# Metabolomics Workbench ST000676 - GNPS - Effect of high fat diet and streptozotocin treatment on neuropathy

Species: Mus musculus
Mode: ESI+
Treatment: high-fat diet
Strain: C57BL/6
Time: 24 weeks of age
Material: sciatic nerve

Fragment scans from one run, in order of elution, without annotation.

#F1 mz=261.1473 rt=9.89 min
m/z 88.1128 (17), m/z 98.9731 (83), m/z 99.9803 (37), m/z 139.9984 (22), m/z 141.0096 (66), m/z 159.0371 (35), m/z 160.0353 (100), m/z 201.0647 (86), m/z 226.1495 (42), m/z 226.1846 (56)

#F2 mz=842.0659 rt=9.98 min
m/z 125.0001 (9), m/z 184.0740 (100), m/z 423.4545 (4), m/z 545.4433 (4), m/z 561.4872 (4), m/z 575.4929 (4), m/z 603.5607 (5), m/z 656.5791 (8), m/z 823.7000 (5), m/z 825.6912 (5)

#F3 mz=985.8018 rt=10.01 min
m/z 870.6797 (9), m/z 898.7123 (14), m/z 900.7361 (4), m/z 903.7164 (9), m/z 925.6346 (6), m/z 925.6644 (5), m/z 925.6974 (7), m/z 926.6611 (3), m/z 927.7529 (11), m/z 985.8074 (100)

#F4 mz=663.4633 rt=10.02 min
m/z 383.1340 (2), m/z 439.2098 (31), m/z 493.6681 (2), m/z 495.2637 (83), m/z 548.4979 (2), m/z 551.3320 (90), m/z 607.3859 (100), m/z 645.6169 (5), m/z 645.6452 (4)

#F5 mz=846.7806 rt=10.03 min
m/z 547.4696 (58), m/z 548.4762 (33), m/z 549.4843 (72), m/z 572.4743 (37), m/z 573.4840 (74), m/z 574.4902 (32), m/z 575.5000 (100), m/z 577.5107 (31), m/z 601.5134 (37), m/z 829.7206 (61)

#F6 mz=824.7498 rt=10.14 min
m/z 525.4797 (8), m/z 526.4830 (6), m/z 549.4792 (9), m/z 550.4792 (14), m/z 551.4891 (12), m/z 552.5018 (6), m/z 577.5092 (7), m/z 578.5128 (11), m/z 579.5183 (7), m/z 824.7504 (100)

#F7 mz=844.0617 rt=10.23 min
m/z 184.0722 (100), m/z 185.0734 (5), m/z 547.4661 (4), m/z 573.4760 (3), m/z 573.5010 (4), m/z 659.6051 (11), m/z 689.6626 (3), m/z 825.7234 (3), m/z 826.6974 (3), m/z 841.9863 (8)

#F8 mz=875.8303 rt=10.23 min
m/z 575.4963 (53), m/z 576.5034 (84), m/z 577.5089 (100), m/z 578.5125 (81), m/z 600.5059 (37), m/z 601.5099 (71), m/z 602.5145 (71), m/z 603.5248 (31), m/z 604.5289 (29), m/z 858.7521 (78)

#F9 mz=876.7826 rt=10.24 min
m/z 575.4947 (6), m/z 576.5012 (13), m/z 577.5065 (19), m/z 578.5121 (21), m/z 579.5157 (13), m/z 601.5084 (9), m/z 602.5131 (15), m/z 603.5179 (12), m/z 859.7542 (16), m/z 876.7800 (100)

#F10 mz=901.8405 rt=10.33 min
m/z 184.0729 (10), m/z 600.5036 (8), m/z 601.5157 (67), m/z 602.5201 (100), m/z 603.5304 (41), m/z 604.5342 (64), m/z 605.5419 (5), m/z 866.7593 (5), m/z 884.7740 (40), m/z 898.9138 (4)

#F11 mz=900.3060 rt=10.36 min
m/z 577.5191 (11), m/z 578.5242 (22), m/z 579.5251 (8), m/z 599.5035 (6), m/z 600.5061 (7), m/z 601.5186 (100), m/z 603.5336 (69), m/z 626.5228 (8), m/z 882.7605 (6), m/z 883.7740 (30)

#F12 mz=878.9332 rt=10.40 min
m/z 576.5060 (30), m/z 577.5095 (71), m/z 578.5139 (100), m/z 579.5193 (90), m/z 580.5272 (59), m/z 581.5305 (35), m/z 603.5255 (52), m/z 604.5281 (80), m/z 605.5328 (61), m/z 861.7675 (27)

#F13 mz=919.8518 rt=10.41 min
m/z 88.1127 (16), m/z 612.8871 (2), m/z 613.8899 (47), m/z 614.8929 (100), m/z 615.8957 (35), m/z 919.8487 (76)

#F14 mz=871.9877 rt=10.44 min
m/z 184.0728 (100), m/z 185.0762 (7), m/z 575.4967 (10), m/z 599.5054 (6), m/z 686.6186 (6), m/z 687.6141 (4), m/z 687.6436 (5), m/z 784.5758 (5), m/z 854.7428 (6), m/z 869.8886 (4)

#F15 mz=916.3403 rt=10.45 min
m/z 610.8727 (8), m/z 611.8787 (63), m/z 612.8856 (59), m/z 613.8910 (26), m/z 614.8917 (3), m/z 916.3385 (100)

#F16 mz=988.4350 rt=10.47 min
m/z 88.1135 (13), m/z 89.1159 (1), m/z 102.1288 (1), m/z 873.7106 (1), m/z 900.7415 (1), m/z 901.7292 (1), m/z 905.7512 (1), m/z 905.7883 (1), m/z 906.7545 (11), m/z 988.4285 (100)

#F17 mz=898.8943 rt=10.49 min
m/z 184.0732 (6), m/z 551.5013 (8), m/z 575.4988 (3), m/z 577.5176 (12), m/z 599.5018 (76), m/z 601.5171 (100), m/z 603.5332 (10), m/z 625.5192 (9), m/z 863.7437 (3), m/z 881.7596 (42)

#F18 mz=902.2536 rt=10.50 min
m/z 599.5013 (16), m/z 600.5050 (32), m/z 601.5157 (68), m/z 602.5188 (100), m/z 603.5303 (56), m/z 604.5348 (79), m/z 605.5428 (12), m/z 606.5502 (8), m/z 628.5359 (10), m/z 884.7759 (39)

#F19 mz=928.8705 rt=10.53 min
m/z 602.5233 (21), m/z 603.5306 (42), m/z 604.5384 (43), m/z 605.5416 (44), m/z 627.5330 (32), m/z 628.5388 (73), m/z 629.5438 (96), m/z 630.5547 (30), m/z 631.5582 (39), m/z 911.7979 (100)

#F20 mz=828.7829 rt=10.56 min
m/z 551.5028 (8), m/z 552.5056 (11), m/z 553.5089 (29), m/z 554.5125 (39), m/z 555.5113 (24), m/z 648.6219 (7), m/z 666.6436 (3), m/z 687.6184 (5), m/z 810.6679 (9), m/z 828.7790 (100)

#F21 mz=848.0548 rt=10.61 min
m/z 184.0741 (61), m/z 548.4715 (36), m/z 550.4809 (31), m/z 573.4870 (43), m/z 575.5096 (79), m/z 576.5148 (50), m/z 577.5294 (27), m/z 602.5296 (37), m/z 662.6174 (100), m/z 760.5916 (41)

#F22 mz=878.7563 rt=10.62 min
m/z 576.5067 (21), m/z 577.5159 (64), m/z 578.5205 (100), m/z 579.5236 (92), m/z 580.5364 (14), m/z 581.5392 (14), m/z 603.5342 (35), m/z 604.5369 (80), m/z 605.5397 (80), m/z 861.7822 (15)

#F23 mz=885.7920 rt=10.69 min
m/z 341.3045 (1), m/z 527.4869 (1), m/z 538.5221 (1), m/z 545.4922 (1), m/z 601.5173 (13), m/z 603.5332 (10), m/z 605.5452 (2), m/z 867.7776 (4), m/z 868.7764 (1), m/z 885.7849 (100)

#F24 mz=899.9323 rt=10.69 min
m/z 184.0733 (13), m/z 578.5205 (6), m/z 599.5010 (31), m/z 600.5021 (74), m/z 601.5147 (61), m/z 602.5206 (100), m/z 603.5326 (11), m/z 604.5415 (6), m/z 864.7531 (4), m/z 882.7636 (49)

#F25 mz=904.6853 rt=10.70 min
m/z 577.5150 (7), m/z 601.5193 (23), m/z 602.5223 (62), m/z 603.5287 (86), m/z 604.5370 (97), m/z 605.5419 (100), m/z 606.5535 (54), m/z 607.5557 (53), m/z 631.5596 (10), m/z 887.7980 (32)

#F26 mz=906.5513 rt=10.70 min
m/z 578.5182 (6), m/z 602.5204 (10), m/z 603.5289 (34), m/z 604.5344 (74), m/z 605.5425 (90), m/z 606.5485 (100), m/z 607.5515 (79), m/z 608.5597 (20), m/z 609.5654 (9), m/z 889.8023 (9)

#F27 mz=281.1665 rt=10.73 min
m/z 121.0285 (4), m/z 122.0330 (4), m/z 123.0333 (3), m/z 149.0229 (60), m/z 150.0263 (84), m/z 151.0277 (100), m/z 205.0858 (3), m/z 206.0920 (7), m/z 207.0917 (21), m/z 281.1646 (23)

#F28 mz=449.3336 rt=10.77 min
m/z 59.0631 (39), m/z 102.1289 (3), m/z 368.3458 (4), m/z 432.2896 (3), m/z 449.3391 (100)

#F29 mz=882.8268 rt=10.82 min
m/z 578.5250 (5), m/z 579.5232 (12), m/z 580.5272 (20), m/z 581.5359 (18), m/z 582.5443 (12), m/z 583.5438 (8), m/z 607.5577 (12), m/z 608.5584 (16), m/z 609.5626 (12), m/z 882.8268 (100)

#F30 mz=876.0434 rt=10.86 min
m/z 575.5034 (55), m/z 576.5064 (100), m/z 577.5175 (48), m/z 578.5223 (68), m/z 601.5178 (38), m/z 602.5223 (89), m/z 603.5356 (17), m/z 604.5381 (19), m/z 690.6411 (35), m/z 858.7647 (18)

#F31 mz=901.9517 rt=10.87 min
m/z 184.0730 (19), m/z 185.0770 (3), m/z 600.5115 (4), m/z 601.5179 (53), m/z 602.5225 (100), m/z 603.5345 (30), m/z 604.5365 (52), m/z 866.7703 (3), m/z 884.7740 (24)

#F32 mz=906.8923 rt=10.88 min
m/z 603.5357 (31), m/z 604.5392 (84), m/z 605.5439 (99), m/z 606.5538 (93), m/z 607.5575 (100), m/z 608.5715 (16), m/z 609.5724 (17), m/z 632.5690 (6), m/z 633.5741 (9), m/z 889.8140 (12)

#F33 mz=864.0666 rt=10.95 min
m/z 563.5394 (54), m/z 564.5422 (100), m/z 566.5605 (6), m/z 577.5193 (7), m/z 578.5204 (16), m/z 589.5564 (26), m/z 590.5588 (59), m/z 592.5748 (4), m/z 604.5381 (9), m/z 846.7964 (24)

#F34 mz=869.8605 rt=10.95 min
m/z 579.5366 (12), m/z 580.5374 (60), m/z 581.5419 (100), m/z 582.5438 (80)

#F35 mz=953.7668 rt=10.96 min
m/z 653.5481 (5), m/z 836.6369 (5), m/z 846.5380 (6), m/z 864.5572 (5), m/z 868.7948 (13), m/z 871.7783 (100), m/z 885.7635 (7), m/z 894.6869 (6), m/z 895.6985 (18), m/z 936.8138 (12)

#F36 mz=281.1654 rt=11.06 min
m/z 121.0290 (4), m/z 122.0328 (4), m/z 123.0355 (2), m/z 149.0232 (49), m/z 150.0267 (76), m/z 151.0279 (100), m/z 205.0876 (5), m/z 206.0898 (10), m/z 207.0916 (15), m/z 281.1653 (20)

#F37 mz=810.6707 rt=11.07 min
m/z 184.0727 (17), m/z 264.2671 (19), m/z 605.5380 (8), m/z 612.6099 (7), m/z 627.5213 (14), m/z 630.6133 (42), m/z 690.6455 (6), m/z 751.5274 (34), m/z 792.6754 (68), m/z 810.6762 (100)

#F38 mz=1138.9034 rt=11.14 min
m/z 339.2879 (1), m/z 414.2709 (1), m/z 459.2476 (4), m/z 502.2899 (38), m/z 752.5551 (28), m/z 1138.9102 (100)

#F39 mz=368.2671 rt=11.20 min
m/z 88.1125 (100), m/z 89.1150 (42), m/z 90.1182 (8), m/z 302.1496 (7), m/z 309.1623 (2), m/z 323.3157 (3), m/z 368.2690 (54)

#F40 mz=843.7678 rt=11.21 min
m/z 184.0723 (12), m/z 658.5713 (2), m/z 689.6471 (9), m/z 758.5677 (2), m/z 783.5757 (1), m/z 783.6108 (3), m/z 785.5872 (1), m/z 825.8717 (3), m/z 826.7277 (2), m/z 843.7717 (100)

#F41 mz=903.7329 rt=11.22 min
m/z 601.5220 (5), m/z 602.5229 (10), m/z 603.5349 (52), m/z 604.5379 (100), m/z 605.5474 (5), m/z 606.5497 (9), m/z 845.6799 (4), m/z 886.7866 (7)

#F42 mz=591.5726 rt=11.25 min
m/z 71.0880 (1), m/z 85.1021 (1), m/z 247.2053 (1), m/z 292.2319 (1), m/z 313.2001 (1), m/z 448.2545 (1), m/z 574.1900 (1), m/z 574.3835 (2), m/z 574.4091 (2), m/z 591.5687 (100)

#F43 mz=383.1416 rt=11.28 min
m/z 301.1412 (100)

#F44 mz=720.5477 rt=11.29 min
m/z 421.2657 (3), m/z 579.5231 (5), m/z 605.5443 (100), m/z 703.4883 (3), m/z 720.5523 (45)

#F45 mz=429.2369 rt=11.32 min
m/z 59.0617 (4), m/z 88.1192 (3), m/z 163.1126 (1), m/z 205.1252 (2), m/z 371.1580 (9), m/z 383.3314 (28), m/z 383.3719 (3), m/z 385.1786 (3), m/z 401.3401 (2), m/z 429.2375 (100)

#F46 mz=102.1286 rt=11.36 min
m/z 57.0722 (2), m/z 58.0673 (9), m/z 60.0470 (67), m/z 60.0831 (33), m/z 72.0826 (2), m/z 74.0981 (7), m/z 84.0819 (1), m/z 102.1274 (100)

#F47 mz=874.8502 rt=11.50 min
m/z 184.0728 (14), m/z 185.0765 (3), m/z 575.5022 (83), m/z 575.5751 (15), m/z 576.5080 (3), m/z 577.5174 (54), m/z 601.5176 (71), m/z 603.5294 (18), m/z 689.6428 (100), m/z 857.7578 (13)

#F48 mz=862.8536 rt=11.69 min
m/z 533.5279 (4), m/z 561.5590 (6), m/z 563.5026 (3), m/z 563.5738 (35), m/z 589.5181 (3), m/z 589.5906 (27), m/z 591.6030 (15), m/z 677.6315 (3), m/z 689.6404 (3), m/z 862.8559 (100)

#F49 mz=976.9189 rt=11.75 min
m/z 577.5175 (6), m/z 591.5318 (3), m/z 605.5486 (7), m/z 675.6270 (8), m/z 677.6419 (12), m/z 689.6404 (3), m/z 703.6595 (7), m/z 835.6178 (3), m/z 894.6888 (22), m/z 976.9171 (100)

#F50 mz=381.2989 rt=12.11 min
m/z 60.0832 (3), m/z 102.1280 (100), m/z 103.1312 (41)
